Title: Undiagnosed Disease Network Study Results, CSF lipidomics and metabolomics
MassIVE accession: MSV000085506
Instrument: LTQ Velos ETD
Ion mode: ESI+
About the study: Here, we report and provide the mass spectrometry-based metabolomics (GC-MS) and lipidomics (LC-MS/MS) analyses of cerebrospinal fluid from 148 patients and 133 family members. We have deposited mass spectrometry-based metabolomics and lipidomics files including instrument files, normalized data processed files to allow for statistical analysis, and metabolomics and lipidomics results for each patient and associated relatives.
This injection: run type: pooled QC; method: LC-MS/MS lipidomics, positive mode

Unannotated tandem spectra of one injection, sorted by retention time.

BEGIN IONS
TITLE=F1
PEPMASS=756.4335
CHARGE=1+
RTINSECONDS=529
613.3237 8
653.0609 3
657.1770 2
669.3230 100
670.4581 10
698.4695 2
707.3088 5
738.5327 4
END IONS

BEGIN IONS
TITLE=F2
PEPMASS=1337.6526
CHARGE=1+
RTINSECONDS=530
369.1846 3
557.1910 12
613.2736 42
669.3261 100
669.9391 3
END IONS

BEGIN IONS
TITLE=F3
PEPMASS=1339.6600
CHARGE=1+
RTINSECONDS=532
313.1302 4
369.3259 4
557.3923 14
558.2438 10
559.3362 6
613.3083 32
614.3276 45
615.3171 22
669.3596 64
670.3802 100
671.3989 60
END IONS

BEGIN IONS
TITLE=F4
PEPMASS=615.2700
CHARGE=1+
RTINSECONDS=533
181.0258 18
189.0308 8
227.0467 7
245.0936 9
246.0970 6
283.1089 11
284.1125 12
285.1149 8
313.1195 67
314.1232 90
315.1252 67
369.1820 17
370.1854 25
371.1879 30
503.1495 12
558.2090 29
559.2114 100
615.2751 43
END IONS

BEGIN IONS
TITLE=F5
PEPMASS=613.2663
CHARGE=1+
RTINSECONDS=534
175.0153 2
181.0258 7
189.0308 5
227.0465 5
239.0462 2
245.0934 9
257.0571 2
283.1089 13
297.1250 3
313.1194 100
327.1357 3
369.1820 28
501.1431 9
557.2057 84
613.2679 37
END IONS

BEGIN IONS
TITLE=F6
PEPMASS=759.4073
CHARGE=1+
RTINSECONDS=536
127.0151 24
197.0567 14
227.0676 100
245.0930 6
255.7602 4
283.2629 6
359.1420 4
363.1715 27
401.2083 34
419.2344 16
501.1198 4
530.3361 3
555.1814 4
557.1834 9
558.2001 5
575.3489 88
691.3123 15
701.3555 27
END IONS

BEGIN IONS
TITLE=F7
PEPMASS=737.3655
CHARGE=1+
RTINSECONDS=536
181.0260 3
195.0417 5
245.0945 3
283.1093 6
313.1193 15
339.1737 2
369.1819 50
501.1373 2
546.2557 23
547.2594 7
557.2058 46
613.2675 100
669.3303 55
END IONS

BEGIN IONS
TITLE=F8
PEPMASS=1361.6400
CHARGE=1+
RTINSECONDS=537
691.3054 61
692.3077 100
693.3203 64
1361.6227 2
END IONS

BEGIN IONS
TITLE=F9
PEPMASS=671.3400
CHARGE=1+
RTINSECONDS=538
181.0258 22
182.0290 6
245.0932 8
283.1086 10
284.1124 9
313.1192 24
314.1231 23
315.1250 8
369.1819 60
370.1852 87
371.1877 45
557.2074 11
558.2088 49
559.2110 46
613.2674 9
614.2712 76
615.2744 100
671.3375 55
END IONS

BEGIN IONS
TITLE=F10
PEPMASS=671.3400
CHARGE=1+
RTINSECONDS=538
369.1664 5
370.1714 7
371.1504 3
558.1783 6
559.1746 5
613.3477 11
614.3356 100
615.2352 88
END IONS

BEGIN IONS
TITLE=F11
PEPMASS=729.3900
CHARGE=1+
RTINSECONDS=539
574.5986 3
613.3858 5
614.3348 6
669.3581 44
670.3665 100
671.4256 41
699.3652 2
711.3759 7
END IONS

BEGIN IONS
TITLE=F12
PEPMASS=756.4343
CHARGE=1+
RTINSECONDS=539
419.3397 4
538.3882 18
613.2665 4
628.3502 3
639.5186 3
655.4674 3
669.3313 100
670.5591 10
671.3569 4
673.4786 3
674.5919 3
696.4015 5
697.4807 9
698.4600 22
699.4649 4
707.5920 5
728.9587 6
739.2128 4
END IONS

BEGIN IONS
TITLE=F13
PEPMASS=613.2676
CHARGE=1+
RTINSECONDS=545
181.0259 9
189.0308 5
195.0415 27
227.0468 5
239.0463 2
245.0935 9
257.0577 3
283.1089 13
297.1242 3
313.1195 100
327.1357 3
363.1714 3
369.1821 37
383.1979 2
501.1437 9
557.2059 91
613.2682 46
END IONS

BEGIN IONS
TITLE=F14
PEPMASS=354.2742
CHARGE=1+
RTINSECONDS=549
144.0766 100
295.1939 62
296.1969 2
313.2044 12
END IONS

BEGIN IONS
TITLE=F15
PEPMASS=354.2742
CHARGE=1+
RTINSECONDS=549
111.9713 2
144.0394 100
280.2032 6
295.1522 100
296.1283 5
313.1212 12
END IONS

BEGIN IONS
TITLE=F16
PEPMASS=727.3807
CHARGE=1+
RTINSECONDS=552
184.0740 2
189.0306 2
229.0988 18
239.0823 3
245.0935 13
283.1464 3
285.1610 6
299.1395 4
301.1563 5
369.2180 100
385.2130 73
427.2243 3
613.2628 4
669.3706 60
END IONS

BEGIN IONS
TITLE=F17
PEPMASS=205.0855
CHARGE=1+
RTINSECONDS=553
163.0939 100
205.0866 81
END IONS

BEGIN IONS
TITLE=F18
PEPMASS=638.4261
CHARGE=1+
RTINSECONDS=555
165.0309 13
166.0340 2
241.0621 6
242.0652 3
297.1249 7
298.1283 6
353.1874 50
354.1906 62
525.2199 7
526.2224 21
581.2808 14
582.2841 100
END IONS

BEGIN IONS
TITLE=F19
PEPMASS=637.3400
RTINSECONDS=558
165.0309 3
241.0623 2
297.1248 4
353.1875 44
525.1526 2
525.2216 9
581.2051 5
581.2831 58
637.3413 100
END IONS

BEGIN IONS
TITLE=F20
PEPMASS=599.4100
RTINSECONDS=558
133.0856 15
163.1118 2
177.1119 5
219.1739 96
220.1773 100
221.1806 39
543.1876 4
END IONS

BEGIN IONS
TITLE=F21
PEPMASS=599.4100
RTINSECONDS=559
204.1058 2
219.1342 88
220.1261 100
221.1178 39
525.4620 5
526.3020 7
539.2698 2
563.1038 2
581.4102 44
582.3773 50
END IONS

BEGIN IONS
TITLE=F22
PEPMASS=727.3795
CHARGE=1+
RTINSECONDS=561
184.0734 3
189.0304 2
229.0986 21
239.0822 3
245.0937 18
255.0777 4
283.1466 5
285.1609 8
299.1400 4
301.1542 5
353.1879 5
369.2182 100
385.2133 78
427.2225 12
557.2017 3
613.2599 6
652.3784 4
669.3710 63
END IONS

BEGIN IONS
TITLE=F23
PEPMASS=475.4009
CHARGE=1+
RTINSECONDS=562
99.0549 7
100.1117 4
131.1116 25
132.0955 25
143.0814 4
146.1113 46
163.1378 4
205.1481 100
237.1743 14
238.2527 3
397.3362 5
443.3775 7
END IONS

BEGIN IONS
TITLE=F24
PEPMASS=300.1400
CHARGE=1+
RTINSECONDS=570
97.0151 3
135.0371 3
168.1682 4
190.1776 5
212.2586 4
216.2060 3
224.1032 5
234.1761 4
239.8984 12
240.9677 7
242.2860 5
254.1554 6
256.0858 6
258.2777 10
264.0774 10
282.2104 59
283.3150 100
294.3244 3
END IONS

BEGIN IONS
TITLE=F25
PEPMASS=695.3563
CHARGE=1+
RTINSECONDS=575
92.9764 2
175.0446 6
184.0731 100
185.0765 12
188.1003 2
221.9160 2
239.8042 3
413.2804 3
414.2772 5
457.1931 10
496.0580 3
548.8010 2
608.3682 2
615.4448 2
637.3301 3
END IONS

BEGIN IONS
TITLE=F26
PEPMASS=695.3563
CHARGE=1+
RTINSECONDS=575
184.0692 100
185.2071 11
413.2998 40
414.2684 58
457.2991 18
603.5438 6
610.1041 11
621.4902 17
635.5858 23
636.8896 11
637.5781 26
639.3805 11
649.4891 6
651.3729 11
659.3754 15
676.8900 15
677.6440 16
686.7112 11
END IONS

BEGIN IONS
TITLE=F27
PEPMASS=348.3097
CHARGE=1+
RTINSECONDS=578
89.1242 2
109.1123 50
110.0988 28
139.1436 2
150.1642 2
151.1706 10
152.1599 4
201.1545 3
262.8825 5
313.2140 6
316.2563 100
330.2855 41
331.3381 63
339.2470 4
END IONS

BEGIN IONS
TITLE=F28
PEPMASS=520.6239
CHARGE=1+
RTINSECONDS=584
93.0149 5
110.8689 6
136.1772 5
143.0810 54
145.0715 100
151.9822 5
162.0982 7
177.8215 5
182.1844 7
339.3189 6
344.0610 5
352.6644 6
498.2087 6
END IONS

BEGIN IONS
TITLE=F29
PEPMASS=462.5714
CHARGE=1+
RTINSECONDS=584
117.0767 2
143.0816 44
144.0655 6
145.0716 100
162.0982 13
END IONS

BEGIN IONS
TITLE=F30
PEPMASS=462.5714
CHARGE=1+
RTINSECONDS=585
143.1471 40
145.0695 100
146.0211 4
162.0941 2
430.5206 72
444.8611 25
445.5379 96
END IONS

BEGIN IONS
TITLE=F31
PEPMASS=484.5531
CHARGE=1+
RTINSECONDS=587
467.4637 100
END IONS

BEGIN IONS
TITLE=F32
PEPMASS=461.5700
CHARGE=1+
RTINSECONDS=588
117.0766 2
143.0815 43
144.0654 9
145.0715 100
162.0981 11
END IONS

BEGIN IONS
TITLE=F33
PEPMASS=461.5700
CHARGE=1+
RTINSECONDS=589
143.0908 36
144.0668 3
145.0624 85
146.0565 3
162.1075 2
223.0980 4
401.4384 2
429.5124 70
444.5228 100
END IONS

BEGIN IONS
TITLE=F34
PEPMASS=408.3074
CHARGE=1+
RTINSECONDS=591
198.2182 4
220.1928 25
221.1319 97
222.1197 23
248.2600 10
249.1985 29
250.1330 100
266.1442 81
267.2218 5
294.1676 6
322.9139 4
334.3509 7
350.2456 3
362.3149 67
363.0979 4
390.3174 14
391.2384 10
406.3184 27
END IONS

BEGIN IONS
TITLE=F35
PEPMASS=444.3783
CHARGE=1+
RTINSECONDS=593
229.1253 12
305.1894 12
318.1072 11
324.3661 14
325.2951 14
326.3316 12
340.2306 19
342.1970 49
383.8156 17
385.3811 76
387.2473 28
401.8234 18
403.4077 14
422.8655 17
426.0450 96
427.1588 100
429.1925 14
444.3828 76
END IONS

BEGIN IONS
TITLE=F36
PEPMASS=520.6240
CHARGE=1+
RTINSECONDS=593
95.0847 90
97.1007 33
109.1013 72
121.1014 40
135.1170 44
137.1321 39
143.0816 60
145.0714 100
146.0742 35
170.0923 81
219.1028 41
237.2179 40
274.7859 30
346.9016 29
363.9586 29
415.9185 29
457.3334 64
462.3037 71
END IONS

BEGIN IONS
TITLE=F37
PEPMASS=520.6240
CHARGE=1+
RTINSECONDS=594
219.1405 2
237.2652 4
436.2263 3
436.9659 4
447.1516 4
457.3722 3
461.3412 11
462.4861 19
463.5119 100
464.3524 2
485.1833 11
486.2330 2
488.8822 8
489.4904 97
491.6671 2
503.3676 13
504.3306 14
END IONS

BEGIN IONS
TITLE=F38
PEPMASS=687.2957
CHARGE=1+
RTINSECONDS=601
198.9922 20
239.0468 2
331.0861 24
387.1486 67
519.1099 14
575.1722 78
576.1752 3
631.2346 100
632.2419 4
687.2972 23
END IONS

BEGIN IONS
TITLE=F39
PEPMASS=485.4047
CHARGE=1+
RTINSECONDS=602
109.0748 3
125.0931 51
143.0811 9
144.0655 19
167.0816 10
185.1141 100
341.2682 5
END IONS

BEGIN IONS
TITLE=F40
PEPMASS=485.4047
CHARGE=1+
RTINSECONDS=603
185.1209 4
341.2790 10
427.3060 100
427.9552 3
452.5165 3
453.5002 10
466.7181 3
467.4395 4
END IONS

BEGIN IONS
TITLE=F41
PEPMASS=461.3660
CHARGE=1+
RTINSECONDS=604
133.0840 3
134.0903 4
136.1059 4
162.1106 20
163.0952 4
163.1167 69
164.1006 4
190.1056 4
191.1118 9
192.0958 4
204.0990 5
205.1052 100
206.1111 97
223.1379 70
400.3400 6
401.3462 23
442.3509 2
443.3603 4
END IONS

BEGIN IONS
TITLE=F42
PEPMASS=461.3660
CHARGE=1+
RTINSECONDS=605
163.1927 4
204.1594 2
205.1743 22
206.1505 18
223.1631 100
400.3409 8
401.3268 21
428.4623 31
429.3120 67
442.3660 11
443.3308 17
END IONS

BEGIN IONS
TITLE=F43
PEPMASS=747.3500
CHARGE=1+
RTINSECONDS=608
469.4820 5
506.3343 16
547.3562 17
548.2428 6
562.2692 11
564.5096 6
628.7467 6
661.6501 13
662.8426 13
687.2939 49
688.3968 52
689.3611 100
690.2150 15
711.4675 13
729.0124 16
729.6362 35
730.6891 16
739.4022 15
END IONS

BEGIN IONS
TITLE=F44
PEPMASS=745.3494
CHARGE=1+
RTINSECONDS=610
184.0596 4
357.2314 4
660.1464 7
661.0727 4
663.3011 6
684.5818 5
685.4387 22
687.1954 100
688.2447 4
689.4152 7
700.4398 4
701.1699 6
708.4101 5
709.4143 10
715.4224 4
726.6059 12
727.5305 72
728.5475 21
END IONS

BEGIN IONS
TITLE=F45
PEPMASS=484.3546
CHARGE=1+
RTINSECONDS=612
329.2057 27
399.2195 57
411.2677 23
424.3999 74
425.1979 68
426.2471 44
443.2888 24
448.1300 25
451.5378 19
465.8531 44
466.7076 90
467.4748 100
475.8191 19
END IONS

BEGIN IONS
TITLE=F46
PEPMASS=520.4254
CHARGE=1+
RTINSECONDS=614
186.1045 8
357.3597 4
433.8632 5
435.1612 5
436.2496 5
448.0857 5
456.8286 5
460.4305 10
461.3293 13
462.4131 28
463.2806 4
484.2562 4
485.3839 4
492.6511 3
501.9546 7
503.1613 100
503.9813 4
511.6930 9
END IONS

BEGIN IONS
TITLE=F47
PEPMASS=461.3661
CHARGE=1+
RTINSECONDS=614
133.0838 2
134.0902 4
136.1057 4
143.0817 2
162.1104 19
163.0949 4
163.1167 62
164.1007 5
190.1054 3
191.1117 8
192.0957 3
204.0988 7
205.1050 100
206.1111 90
223.1379 57
400.3402 5
401.3458 19
443.3599 3
END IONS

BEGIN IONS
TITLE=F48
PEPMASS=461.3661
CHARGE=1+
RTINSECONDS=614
141.0992 2
163.1486 3
204.1460 2
205.0729 22
206.0442 16
222.1978 4
223.0979 100
289.0475 3
303.0634 2
400.3549 8
401.3505 21
428.3296 24
429.3001 69
429.9373 3
442.3833 11
443.3540 19
END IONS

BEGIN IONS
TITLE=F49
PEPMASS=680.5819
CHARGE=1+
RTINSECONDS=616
560.5080 11
564.9775 4
590.9777 5
595.2761 23
596.1305 17
617.0974 3
620.2753 17
621.2378 12
622.6030 100
623.4230 7
638.3160 3
643.1757 4
644.3970 7
645.1651 4
651.3268 5
662.5034 11
663.5632 43
672.3040 6
END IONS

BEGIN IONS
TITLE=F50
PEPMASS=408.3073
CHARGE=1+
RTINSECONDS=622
164.9183 47
199.9929 41
215.7606 41
248.2512 38
250.1790 100
274.7924 39
316.2567 45
343.8876 41
END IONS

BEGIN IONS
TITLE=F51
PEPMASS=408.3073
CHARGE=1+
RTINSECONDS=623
220.2190 26
221.1720 70
222.2101 21
249.0821 28
250.2223 65
266.1667 61
294.2028 14
295.0543 17
296.2057 25
334.3382 21
345.0550 13
347.8751 23
348.7716 24
362.3968 100
376.3694 15
389.7502 32
390.4052 46
391.4136 55
END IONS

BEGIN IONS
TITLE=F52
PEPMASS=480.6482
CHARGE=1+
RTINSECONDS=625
116.1008 2
133.1273 9
134.1335 100
135.1400 2
162.1427 25
163.1489 22
167.9934 7
179.1692 2
180.1753 37
END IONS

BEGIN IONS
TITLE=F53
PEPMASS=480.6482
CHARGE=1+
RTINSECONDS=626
133.1178 5
134.1013 61
135.1066 5
162.0998 6
163.2078 7
167.9772 7
180.1523 10
388.6752 4
395.0957 2
417.6596 4
423.0136 3
435.6857 2
462.5298 100
463.5549 75
464.5356 3
471.8734 2
END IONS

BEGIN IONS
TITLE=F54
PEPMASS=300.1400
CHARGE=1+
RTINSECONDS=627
152.1980 5
170.1595 5
173.1099 5
184.1512 4
190.2286 13
207.1343 6
215.1300 7
216.1777 7
220.0845 5
239.9974 24
242.2012 17
254.0718 10
255.3112 13
256.0853 7
258.2388 28
264.3045 7
268.3226 5
283.1620 100
END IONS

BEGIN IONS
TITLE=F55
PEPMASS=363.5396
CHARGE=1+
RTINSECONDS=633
90.1260 100
111.9561 37
169.2094 31
191.1823 25
244.1387 28
319.2086 29
END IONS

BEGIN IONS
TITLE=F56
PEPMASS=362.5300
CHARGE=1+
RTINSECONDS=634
90.1259 27
204.9395 19
250.0618 32
306.1246 100
345.4033 15
END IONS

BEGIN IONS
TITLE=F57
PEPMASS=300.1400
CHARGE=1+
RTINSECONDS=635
97.0812 8
111.1102 15
168.1685 20
173.2195 6
212.2522 8
214.9768 5
231.0859 5
240.1036 7
240.9810 8
242.1136 13
244.9721 15
255.2418 5
257.0873 9
266.3329 10
281.2136 23
282.1935 7
283.1984 100
293.1805 4
END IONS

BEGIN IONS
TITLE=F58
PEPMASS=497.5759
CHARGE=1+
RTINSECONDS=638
136.0758 6
137.0596 4
137.0820 94
147.0442 2
179.0702 43
180.0761 5
197.1031 100
198.1066 3
END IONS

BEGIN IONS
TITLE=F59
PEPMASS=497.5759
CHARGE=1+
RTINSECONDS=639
137.0504 23
147.0011 2
179.0674 18
180.1660 3
197.0696 92
198.0564 3
465.5420 100
END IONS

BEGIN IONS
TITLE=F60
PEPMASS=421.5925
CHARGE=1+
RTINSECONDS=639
114.0987 3
123.1156 4
149.1705 3
219.1747 9
271.2050 12
309.2093 100
310.2135 5
311.2167 6
327.2205 16
337.2518 8
365.2461 37
383.2459 6
393.3140 4
403.3003 5
END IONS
